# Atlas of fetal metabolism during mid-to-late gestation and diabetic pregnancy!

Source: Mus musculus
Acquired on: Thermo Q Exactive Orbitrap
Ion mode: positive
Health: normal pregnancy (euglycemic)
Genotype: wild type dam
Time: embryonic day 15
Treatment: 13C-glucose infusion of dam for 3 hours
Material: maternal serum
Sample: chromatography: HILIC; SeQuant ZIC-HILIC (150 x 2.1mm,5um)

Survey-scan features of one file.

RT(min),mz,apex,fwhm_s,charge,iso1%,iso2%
1.08,212.0777,9.9e3,14,-,-,-
1.08,339.6195,6.8e3,61,-,-,-
1.08,184.1074,5.0e3,27,-,-,-
1.08,257.0613,4.5e3,41,-,-,-
1.08,170.0806,4.3e3,34,-,-,-
1.14,212.1140,1.1e4,14,-,-,-
1.14,207.1329,7.0e3,21,-,-,-
1.14,218.1015,6.4e3,37,-,-,-
1.14,243.1365,4.5e3,37,-,-,-
1.20,315.1569,7.8e4,61,-,-,-
1.20,342.2006,2.1e4,54,-,-,-
1.20,186.1062,6.7e3,31,-,-,-
1.20,399.2108,4.4e3,51,-,-,-
1.41,412.3043,3.7e5,12,-,-,-
1.41,288.9380,3.1e5,14,-,-,-
1.41,290.7905,2.8e5,12,-,-,-
1.41,430.2761,2.3e5,14,-,-,-
1.41,381.2549,2.2e5,14,-,-,-
1.46,89.7293,3.8e5,23,-,-,-
1.46,270.8530,3.7e5,11,-,-,-
1.46,504.1946,3.6e5,14,-,-,-
1.46,332.8703,3.4e5,12,-,-,-
1.46,463.7810,3.4e5,31,-,-,-
1.46,323.4711,3.3e5,23,-,-,-
1.46,430.9593,3.1e5,14,3,80,-
1.46,682.5385,2.7e5,11,-,-,-
1.46,320.6989,2.7e5,12,-,-,-
1.46,792.5501,2.5e5,11,-,-,-
1.46,391.4933,2.3e5,12,-,-,-
1.50,394.3511,3.8e5,17,-,-,-
1.50,438.3773,3.5e5,22,-,-,-
1.50,72.0437,3.5e5,22,-,-,-
1.50,256.1777,3.5e5,25,-,-,-
1.50,772.5825,3.4e5,17,-,-,-
1.50,392.7679,3.3e5,34,-,-,-
1.50,434.7956,3.3e5,20,-,-,-
1.50,902.5774,3.1e5,20,-,-,-
1.50,576.3671,3.0e5,23,2,97,-
1.50,92.7323,2.8e5,14,-,-,-
1.50,488.3570,2.8e5,19,-,-,-
1.50,724.9619,2.8e5,23,-,-,-
1.50,338.3404,2.8e5,25,-,-,-
1.50,84.3960,2.7e5,14,-,-,-
1.50,87.3990,2.2e5,11,-,-,-
1.50,363.7379,2.0e5,14,-,-,-
1.50,388.5805,2.0e5,11,-,-,-
1.55,557.5028,3.5e5,28,-,-,-
1.55,670.3245,3.4e5,31,-,-,-
1.55,341.3149,3.2e5,36,-,-,-
1.55,350.5700,2.9e5,20,3,66,-
1.55,210.1846,2.8e5,36,-,-,-
1.55,540.5494,2.5e5,22,-,-,-
1.55,532.3829,2.5e5,14,-,-,-
1.55,400.3047,2.4e5,11,-,-,-
1.55,85.5070,2.1e5,14,-,-,-
1.60,312.3245,3.4e5,25,-,-,-
1.60,434.0308,3.3e5,20,-,-,-
1.60,323.3045,3.3e5,28,-,-,-
1.60,412.7654,3.2e5,20,-,-,-
1.60,293.2082,3.1e5,28,-,-,-
1.60,86.9511,2.7e5,17,-,-,-
1.60,304.2470,2.4e5,25,-,-,-
1.60,314.7109,1.9e5,17,-,-,-
1.60,70.8197,1.9e5,22,-,-,-
1.64,385.1630,3.4e5,17,-,-,-
1.64,212.2001,3.1e5,36,-,-,-
1.64,224.2001,3.0e5,28,-,-,-
1.64,226.2158,2.7e5,22,-,-,-
1.64,391.2830,2.7e5,25,-,-,-
1.64,256.2168,2.2e5,22,-,-,-
1.64,345.2732,2.2e5,19,-,-,-
1.64,135.1164,2.1e5,25,-,-,-
1.69,479.4550,3.6e5,17,-,-,-
1.69,350.3251,3.2e5,19,-,-,-
1.69,292.2388,3.0e5,17,-,-,-
1.69,128.1067,2.8e5,34,-,-,-
1.69,253.1425,2.6e5,34,-,-,-
1.69,612.5362,2.6e5,25,-,-,-
1.69,125.0958,2.4e5,28,-,-,-
1.73,395.2988,3.4e5,20,-,-,-
1.73,291.2420,3.3e5,17,-,-,-
1.73,237.1477,3.2e5,28,-,-,-
1.73,399.1424,3.1e5,14,-,-,-
1.73,561.1770,3.0e5,25,-,-,-
1.73,579.5440,2.9e5,17,-,-,-
1.73,239.1633,2.9e5,28,-,-,-
1.73,288.1794,2.8e5,28,-,-,-
1.73,332.2782,2.8e5,11,-,-,-
1.73,281.3173,2.8e5,22,-,-,-
1.73,424.3405,2.7e5,17,-,-,-
1.73,107.0703,2.7e5,11,-,-,-
1.73,261.2204,2.5e5,34,-,-,-
1.73,256.1532,2.5e5,42,-,-,-
1.73,304.1739,2.4e5,34,-,-,-
1.73,256.3070,2.3e5,22,-,-,-
1.78,340.0835,3.7e5,11,-,-,-
1.78,215.1271,3.6e5,20,-,-,-
1.78,172.1689,3.5e5,17,-,-,-
1.78,336.2002,3.5e5,17,-,-,-
1.78,272.2575,3.3e5,19,-,-,-
1.78,181.1216,3.3e5,28,-,-,-
1.78,169.1217,3.2e5,20,-,-,-
1.78,213.1477,3.1e5,31,-,-,-
1.78,307.2366,3.1e5,14,-,-,-
1.78,300.2884,3.0e5,20,-,-,-
1.78,435.1639,3.0e5,19,-,-,-
1.78,325.2472,2.9e5,14,-,-,-
1.78,111.0804,2.8e5,33,-,-,-
1.78,318.1898,2.5e5,37,-,-,-
1.78,165.1632,2.4e5,22,-,-,-
1.78,149.0228,2.4e5,28,-,-,-
1.78,81.0694,2.0e5,22,-,-,-
1.83,469.1735,3.6e5,11,-,-,-
1.83,365.2999,2.8e5,14,-,-,-
1.83,370.2935,2.0e5,11,-,-,-
1.83,123.1166,1.9e5,20,-,-,-
1.83,308.2056,1.9e5,17,-,-,-
1.88,264.2082,3.6e5,17,-,-,-
1.88,244.1903,3.4e5,20,-,-,-
1.88,195.1373,2.8e5,28,-,-,-
1.88,346.2575,2.6e5,17,-,-,-
1.88,248.1484,2.4e5,31,-,-,-
1.88,199.1435,2.2e5,22,-,-,-
1.88,264.1867,1.7e5,16,-,-,-
1.88,209.1167,1.6e5,25,-,-,-
1.92,300.1794,3.4e5,25,-,-,-
1.92,111.1168,3.3e5,14,-,-,-
1.92,441.3307,3.3e5,14,-,-,-
1.92,292.2107,3.1e5,14,-,-,-
1.92,186.1119,3.1e5,17,-,-,-
1.92,179.0631,2.9e5,14,-,-,-
1.92,183.1012,2.0e5,14,-,-,-
1.97,139.1112,2.9e5,28,-,-,-
1.97,167.1061,2.9e5,14,-,-,-
1.97,227.1269,2.6e5,16,-,-,-
1.97,198.1483,2.4e5,25,-,-,-
1.97,258.2699,2.0e5,26,-,-,-
2.01,244.1535,3.7e5,64,-,-,-
2.01,204.1224,3.4e5,62,-,-,-
2.01,172.0963,2.9e5,70,-,-,-
2.01,216.1588,2.5e5,31,-,-,-
2.01,121.1009,2.3e5,37,-,-,-
2.01,230.1388,1.7e5,140,-,-,-
2.06,282.3120,3.3e5,23,-,-,-
2.06,282.3445,2.5e5,17,-,-,-
2.06,280.3820,1.5e5,20,-,-,-
2.11,302.2443,3.2e5,48,-,-,-
2.11,342.3101,2.5e5,38,-,-,-
2.11,217.1540,1.6e5,33,-,-,-
2.11,283.4041,1.2e5,14,-,-,-
2.16,197.0930,2.1e5,26,-,-,-
2.16,144.1015,1.3e5,33,-,-,-
2.21,313.3200,3.0e5,35,-,-,-
2.21,460.2803,1.4e5,15,-,-,-
2.21,183.1124,1.1e5,20,-,-,-
2.21,193.0717,9.4e4,42,-,-,-
2.25,173.1280,3.7e5,30,-,-,-
2.25,146.1171,2.8e5,36,-,-,-
2.25,383.3251,1.4e5,32,-,-,-
2.25,282.1093,1.3e5,27,-,-,-
2.25,251.0476,1.3e5,39,-,-,-
2.25,202.0525,1.2e5,36,-,-,-
2.25,183.1012,1.1e5,24,-,-,-
2.25,191.1636,9.9e4,124,-,-,-
2.30,385.3409,3.7e5,38,-,-,-
2.30,590.3582,2.8e5,44,1,38,-
2.30,131.1176,1.4e5,33,-,-,-
2.30,181.0603,1.2e5,42,-,-,-
2.30,344.2265,6.8e4,12,-,-,-
2.35,86.0604,2.2e5,36,-,-,-
2.35,364.2186,1.2e5,20,-,-,-
2.35,171.1201,1.1e5,45,-,-,-
2.35,298.0959,9.0e4,33,-,-,-
2.35,229.1538,8.2e4,36,-,-,-
2.35,323.1090,6.9e4,34,-,-,-
2.35,187.0958,5.8e4,27,-,-,-
2.40,282.2214,2.9e5,27,-,-,-
2.40,132.1016,1.5e5,51,-,-,-
2.40,162.0578,1.4e5,51,-,-,-
2.40,277.1175,6.9e4,37,-,-,-
2.40,214.1067,6.1e4,30,-,-,-
2.45,282.1568,1.9e5,24,-,-,-
2.50,404.3256,2.2e5,19,-,-,-
2.50,243.0965,9.4e4,34,-,-,-
2.50,402.3562,8.9e4,40,-,-,-
2.50,124.0966,8.2e4,34,-,-,-
2.50,243.1696,7.0e4,24,-,-,-
2.50,246.1327,5.9e4,100,-,-,-
2.50,263.1015,4.2e4,41,-,-,-
2.55,154.0494,2.4e5,37,-,-,-
2.55,136.0389,1.8e5,24,-,-,-
2.55,431.2751,1.7e5,54,-,-,-
2.55,282.1486,1.7e5,34,-,-,-
2.55,176.0371,1.6e5,68,-,-,-
2.55,130.0860,1.5e5,43,-,-,-
2.55,512.3564,1.4e5,30,-,-,-
2.55,127.0500,1.1e5,34,-,-,-
2.55,159.1124,9.8e4,62,-,-,-
2.55,201.2353,9.2e4,33,-,-,-
2.55,124.0522,8.9e4,22,-,-,-
2.55,609.3425,8.7e4,16,-,-,-
2.55,175.0473,8.1e4,31,-,-,-
2.55,153.0441,7.4e4,41,-,-,-
2.55,579.3982,6.7e4,21,-,-,-
2.55,107.0703,5.4e4,25,-,-,-
2.60,123.0698,1.5e5,28,-,-,-
2.60,248.1102,1.3e5,43,-,-,-
2.60,153.1151,9.1e4,25,-,-,-
2.60,434.3358,8.8e4,18,-,-,-
2.60,123.0202,8.8e4,25,-,-,-
2.60,304.2987,7.9e4,37,-,-,-
2.60,642.3622,7.8e4,24,-,-,-
2.60,177.0654,5.9e4,31,-,-,-
2.60,153.0588,5.9e4,28,-,-,-
2.60,509.2772,4.5e4,28,-,-,-
2.60,123.0739,3.8e4,12,-,-,-
2.65,262.0231,1.7e5,41,-,-,-
2.65,174.0579,5.3e4,31,-,-,-
2.65,167.0731,4.5e4,25,-,-,-
2.65,253.1084,4.2e4,25,-,-,-
2.71,250.0926,2.6e5,35,-,-,-
2.71,188.0913,2.1e5,62,-,-,-
2.71,206.0843,1.2e5,22,-,-,-
2.71,380.0855,1.2e5,50,-,-,-
2.71,234.1328,1.0e5,84,-,-,-
2.71,190.0858,8.3e4,38,-,-,-
2.71,153.0144,7.9e4,28,-,-,-
2.71,273.0836,5.4e4,28,-,-,-
2.71,147.0760,5.1e4,31,-,-,-
2.71,350.1699,3.7e4,19,-,-,-
2.71,232.1171,3.3e4,60,-,-,-
2.71,151.1114,3.0e4,91,-,-,-
2.76,158.0807,3.6e5,74,1,11,-
2.76,144.0651,3.6e5,50,-,-,-
2.76,271.0737,3.4e5,44,-,-,-
2.76,116.0706,1.4e5,62,-,-,-
2.76,195.0761,4.9e4,32,-,-,-
2.76,222.0791,4.2e4,56,-,-,-
2.76,229.1174,3.4e4,91,-,-,-
2.81,178.0527,1.4e5,69,-,-,-
2.81,139.0498,1.3e5,66,-,-,-
2.81,142.0859,1.2e5,71,-,-,-
2.81,220.1359,8.6e4,53,-,-,-
2.81,115.0502,7.2e4,25,-,-,-
2.81,212.0836,5.7e4,28,-,-,-
2.81,123.0601,5.4e4,31,-,-,-
2.81,170.0807,5.4e4,53,-,-,-
2.81,259.1645,3.2e4,50,-,-,-
2.81,155.0810,3.1e4,38,-,-,-
2.81,302.1222,2.7e4,38,-,-,-
2.81,205.0852,2.7e4,85,-,-,-
2.81,189.1229,2.7e4,50,-,-,-
2.86,148.1327,2.4e5,44,-,-,-
2.86,231.1331,2.2e5,59,-,-,-
2.86,309.3250,1.8e5,53,-,-,-
2.86,130.0649,7.3e4,66,-,-,-
2.86,193.0942,7.3e4,53,-,-,-
2.86,171.1371,2.6e4,85,-,-,-
2.86,224.0579,2.3e4,26,-,-,-
2.91,286.1023,2.2e5,44,1,13,-
2.91,109.0318,9.8e4,29,-,-,-
2.91,234.0946,8.0e4,38,-,-,-
2.91,118.1226,3.8e4,38,-,-,-
2.91,378.0697,3.5e4,41,-,-,-
2.91,117.1022,2.2e4,35,-,-,-
2.97,168.0651,1.9e5,29,-,-,-
2.97,168.1015,1.2e5,41,-,-,-
2.97,212.1009,1.2e5,44,-,-,-
2.97,154.0604,1.0e5,44,-,-,-
2.97,219.0177,7.1e4,47,-,-,-
2.97,145.0967,5.1e4,54,-,-,-
2.97,128.0704,4.9e4,72,-,-,-
2.97,178.0892,4.3e4,41,-,-,-
2.97,113.0710,3.7e4,38,-,-,-
2.97,462.1495,3.2e4,19,-,-,-
2.97,150.0546,3.2e4,35,-,-,-
2.97,219.0792,3.1e4,35,-,-,-
2.97,308.0838,2.6e4,22,-,-,-
3.02,281.2941,1.8e5,53,-,-,-
3.02,151.0610,1.7e5,41,-,-,-
3.02,283.1026,1.4e5,41,-,-,-
3.02,212.1021,1.1e5,44,-,-,-
3.02,136.0753,4.9e4,54,-,-,-
3.02,377.1440,4.7e4,47,-,-,-
3.02,229.0810,3.4e4,32,-,-,-
3.02,382.1988,2.8e4,32,-,-,-
3.02,221.0145,2.6e4,38,-,-,-
3.07,169.0603,3.0e5,51,1,8,-
3.07,309.1432,1.2e5,38,-,-,-
3.07,192.0648,8.1e4,44,-,-,-
3.07,245.1487,7.9e4,115,-,-,-
3.07,211.1434,7.5e4,56,-,-,-
3.07,254.1014,7.0e4,44,1,28,-
3.07,160.0752,6.9e4,35,-,-,-
3.07,244.0362,6.3e4,25,-,-,-
3.07,134.0808,4.7e4,57,-,-,-
3.07,102.0551,3.7e4,48,-,-,-
3.07,282.2911,3.1e4,19,-,-,-
3.07,251.1380,2.6e4,35,-,-,-
3.07,187.1072,2.2e4,66,-,-,-
3.13,188.0701,1.4e5,38,-,-,-
3.13,228.0622,1.1e5,32,-,-,-
3.13,312.1289,5.4e4,38,-,-,-
3.13,237.1225,5.1e4,38,-,-,-
3.13,246.0729,4.1e4,35,-,-,-
3.13,164.0913,3.3e4,76,-,-,-
3.13,206.0479,2.9e4,31,-,-,-
3.13,250.0441,2.8e4,19,-,-,-
3.13,154.0440,2.6e4,54,-,-,-
3.13,177.1115,2.6e4,100,-,-,-
3.13,214.0467,2.4e4,19,-,-,-
3.13,209.0682,2.3e4,32,-,-,-
3.13,376.1853,2.2e4,16,-,-,-
3.13,416.0264,1.8e4,16,-,-,-
3.18,217.1176,3.1e5,54,1,14,-
3.18,242.0990,2.7e5,31,1,8,-
3.18,150.1121,1.0e5,48,-,-,-
3.18,261.1200,5.6e4,56,-,-,-
3.18,240.9994,2.4e4,35,-,-,-
3.18,434.0372,2.0e4,22,-,-,-
3.18,186.1063,2.0e4,44,-,-,-
3.18,213.1059,2.0e4,31,-,-,-
3.18,90.0916,1.6e4,22,-,-,-
3.24,197.1278,3.0e4,44,-,-,-
3.24,329.0037,2.7e4,103,-,-,-
3.24,156.9980,2.6e4,18,-,-,-
3.24,332.1840,1.8e4,56,-,-,-
3.24,196.0963,1.7e4,32,-,-,-
3.24,159.0759,1.4e4,25,-,-,-
3.29,113.0346,1.2e5,28,-,-,-
3.29,231.0832,4.8e4,25,-,-,-
3.29,182.0807,3.4e4,54,-,-,-
3.29,342.2008,3.2e4,113,-,-,-
3.29,282.1530,2.7e4,25,-,-,-
3.29,268.1029,2.6e4,41,-,-,-
3.29,220.0813,2.4e4,31,-,-,-
3.29,189.0735,1.9e4,22,-,-,-
3.29,208.1900,1.9e4,44,-,-,-
3.34,161.0997,4.1e4,63,-,-,-
3.34,230.1014,4.1e4,60,-,-,-
3.34,226.1276,3.7e4,60,-,-,-
3.34,323.1799,3.7e4,44,-,-,-
3.34,234.1498,3.6e4,47,-,-,-
3.34,219.1244,2.1e4,41,-,-,-
3.34,340.1014,1.9e4,25,-,-,-
3.39,248.0690,1.1e5,22,-,-,-
3.39,257.1120,1.1e5,41,-,-,-
3.39,151.0861,1.0e5,28,-,-,-
3.39,256.1646,9.3e4,121,-,-,-
3.39,251.0765,8.7e4,28,-,-,-
3.39,267.0964,7.6e4,44,-,-,-
3.39,261.0278,6.1e4,47,-,-,-
3.39,228.2677,4.9e4,54,-,-,-
3.39,165.0857,3.7e4,41,-,-,-
3.39,253.0243,3.7e4,19,-,-,-
3.39,206.0019,1.9e4,28,-,-,-
3.39,246.0965,1.8e4,44,-,-,-
3.39,235.1684,1.4e4,19,-,-,-
3.44,173.0916,3.4e5,54,1,7,-
3.44,258.1075,2.0e5,38,1,12,-
3.44,257.9797,9.0e4,28,-,-,-
3.44,156.0414,7.8e4,19,-,-,-
3.44,124.0391,7.6e4,44,-,-,-
3.44,231.0427,4.7e4,22,-,-,-
3.44,227.1017,3.8e4,97,-,-,-
3.44,276.1795,3.4e4,85,-,-,-
3.44,217.0813,3.1e4,88,-,-,-
3.44,197.0681,3.1e4,16,-,-,-
3.44,224.1849,2.8e4,150,-,-,-
3.44,203.1019,2.5e4,59,-,-,-
3.44,273.9534,2.5e4,19,-,-,-
3.44,253.2629,2.0e4,38,-,-,-
3.44,220.2036,1.9e4,38,-,-,-
3.44,339.0608,1.8e4,12,-,-,-
3.44,220.1062,1.7e4,16,-,-,-
3.44,262.1922,1.6e4,28,-,-,-
3.49,126.0659,6.2e4,50,-,-,-
3.49,245.0948,3.6e4,47,-,-,-
3.49,256.1475,3.6e4,50,-,-,-
3.49,221.1479,3.4e4,47,-,-,-
3.49,162.0544,2.8e4,38,-,-,-
3.49,212.1366,2.0e4,19,-,-,-
3.54,171.0758,2.5e5,57,1,8,-
3.54,146.0807,2.0e5,53,-,-,-
3.54,250.1275,1.7e5,44,1,24,14
3.54,242.1126,1.2e5,44,-,-,-
3.54,176.0912,7.6e4,106,-,-,-
3.54,212.0113,7.5e4,54,-,-,-
3.54,200.1639,7.4e4,41,-,-,-
3.54,271.0914,6.4e4,41,-,-,-
3.54,174.0755,6.1e4,100,-,-,-
3.54,135.0752,4.8e4,44,-,-,-
3.54,213.0516,4.0e4,28,-,-,-
3.54,192.0859,3.8e4,38,-,-,-
3.54,180.1014,2.6e4,69,-,-,-
3.60,176.0699,2.4e5,32,1,9,-
3.60,219.1412,2.1e5,50,-,-,-
3.60,139.0419,1.2e5,35,-,-,-
3.60,90.0552,8.0e4,53,-,-,-
3.60,210.1330,5.4e4,41,-,-,-
